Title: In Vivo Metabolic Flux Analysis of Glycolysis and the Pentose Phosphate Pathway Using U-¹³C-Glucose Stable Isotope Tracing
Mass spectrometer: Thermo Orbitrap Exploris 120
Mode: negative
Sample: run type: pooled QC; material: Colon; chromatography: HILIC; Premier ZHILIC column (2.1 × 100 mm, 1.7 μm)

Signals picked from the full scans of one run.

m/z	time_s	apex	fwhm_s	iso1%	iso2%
716.006	86	1.4e5	3	-	-
717.004	86	1.4e5	3	61	25
579.966	86	1.2e5	3	-	-
473.145	86	1.2e5	5	29	-
531.436	86	1.0e5	2	88	-
504.263	86	1.0e5	6	29	-
654.986	86	1.0e5	2	-	-
424.466	86	1.0e5	2	70	-
520.943	86	9.6e4	2	47	-
423.967	86	9.5e4	2	-	-
694.937	86	9.4e4	3	54	33
500.983	86	9.0e4	3	-	-
573.150	86	9.0e4	3	32	-
520.445	86	8.9e4	2	51	-
678.964	86	8.4e4	2	50	-
546.015	86	8.4e4	3	-	-
522.968	86	8.4e4	3	-	-
434.458	86	7.9e4	2	-	-
425.258	86	7.6e4	7	24	-
463.028	86	7.5e4	3	-	-
425.970	86	7.4e4	2	36	-
677.966	86	6.9e4	2	-	-
814.004	86	6.9e4	2	73	59
561.993	86	6.8e4	3	-	-
507.990	86	6.4e4	3	51	-
406.993	86	6.1e4	2	63	-
622.046	86	6.1e4	2	-	-
693.939	86	5.9e4	2	-	-
521.948	86	5.6e4	2	-	-
715.007	86	5.6e4	2	-	-
423.467	86	5.4e4	3	-	-
533.441	86	5.4e4	2	-	-
457.226	86	5.3e4	3	-	-
547.016	86	5.3e4	3	-	-
585.304	86	5.3e4	8	-	-
830.975	86	5.2e4	2	74	-
506.992	86	5.1e4	3	-	-
441.252	86	4.9e4	8	-	-
429.194	86	4.9e4	3	-	-
660.001	86	4.9e4	2	-	-
